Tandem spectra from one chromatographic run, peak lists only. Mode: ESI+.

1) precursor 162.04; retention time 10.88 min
strong (>30%): 73.028
medium (5-30%): 70.067 116.072
weak (<5%): 146.098

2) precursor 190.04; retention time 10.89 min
strong (>30%): 188.053 190.039

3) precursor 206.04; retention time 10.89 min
strong (>30%): 160.097

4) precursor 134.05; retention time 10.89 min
strong (>30%): 73.031

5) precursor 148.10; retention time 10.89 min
strong (>30%): 56.963

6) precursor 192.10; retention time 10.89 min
strong (>30%): 151.057

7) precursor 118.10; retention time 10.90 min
strong (>30%): 58.064
medium (5-30%): 55.934 59.073 72.935 89.937
weak (<5%): 71.926

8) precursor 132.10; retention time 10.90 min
strong (>30%): 55.932 62.928 71.927 72.937 73.935 113.957
medium (5-30%): 73.939

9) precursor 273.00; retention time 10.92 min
strong (>30%): 67.054 105.074 243.119
medium (5-30%): 159.081 243.129

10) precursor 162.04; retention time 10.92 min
strong (>30%): 73.028 116.069
medium (5-30%): 70.064 144.066 144.078

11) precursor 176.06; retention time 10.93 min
strong (>30%): 176.057 176.067

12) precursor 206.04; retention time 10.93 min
strong (>30%): 73.032

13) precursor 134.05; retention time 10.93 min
strong (>30%): 64.926

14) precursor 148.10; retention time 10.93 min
strong (>30%): 77.036

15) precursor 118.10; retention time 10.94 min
strong (>30%): 58.064
medium (5-30%): 55.933 57.888 59.072 71.928 72.936
weak (<5%): 56.051 71.933

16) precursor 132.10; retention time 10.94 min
strong (>30%): 55.936 56.938 62.927 72.937
medium (5-30%): 71.929 73.941

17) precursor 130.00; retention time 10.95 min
strong (>30%): 59.928

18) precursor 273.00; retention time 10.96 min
strong (>30%): 83.087 123.081 143.083 148.990 157.106
medium (5-30%): 81.066 93.068 95.080 95.090 105.067 119.084 122.980 133.100 173.136 185.014 211.148 260.067

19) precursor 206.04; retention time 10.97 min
strong (>30%): 160.100

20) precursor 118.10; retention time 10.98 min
strong (>30%): 58.065
medium (5-30%): 55.933 59.073 71.924 72.937 89.939
weak (<5%): 59.928

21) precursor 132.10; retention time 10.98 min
strong (>30%): 62.926 71.931 72.934
medium (5-30%): 55.934 56.932 69.074 72.938 73.936 90.898

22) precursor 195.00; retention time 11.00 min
strong (>30%): 55.017 57.067 65.037 95.051 139.073 163.076 165.069 180.096
medium (5-30%): 77.034 79.059

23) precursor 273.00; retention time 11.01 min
strong (>30%): 67.054 95.084 141.074 141.092 147.987 202.002 208.957 213.164 243.122 252.124
medium (5-30%): 55.055 91.055 93.068 117.071 213.120

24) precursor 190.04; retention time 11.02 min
strong (>30%): 132.079

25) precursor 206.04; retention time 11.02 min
strong (>30%): 206.101

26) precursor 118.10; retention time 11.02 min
strong (>30%): 58.065 59.073
medium (5-30%): 55.934 59.929 71.933 72.937 76.931 89.942

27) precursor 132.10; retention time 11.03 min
strong (>30%): 62.929 72.936 86.098 100.934 103.952 113.954
medium (5-30%): 55.935 71.932 73.936

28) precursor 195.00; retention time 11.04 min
strong (>30%): 57.069 93.069 97.064 159.114 163.076 177.129
medium (5-30%): 55.934 77.045 79.052 79.059 91.055 95.053 109.099 117.073 121.102 135.123 139.070

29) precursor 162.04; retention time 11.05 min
strong (>30%): 73.028 116.070
medium (5-30%): 70.065 118.062

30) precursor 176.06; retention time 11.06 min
strong (>30%): 115.054 176.059

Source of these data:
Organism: Mus musculus
Acquired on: ABI Sciex 5600 TripleTOF
Preparation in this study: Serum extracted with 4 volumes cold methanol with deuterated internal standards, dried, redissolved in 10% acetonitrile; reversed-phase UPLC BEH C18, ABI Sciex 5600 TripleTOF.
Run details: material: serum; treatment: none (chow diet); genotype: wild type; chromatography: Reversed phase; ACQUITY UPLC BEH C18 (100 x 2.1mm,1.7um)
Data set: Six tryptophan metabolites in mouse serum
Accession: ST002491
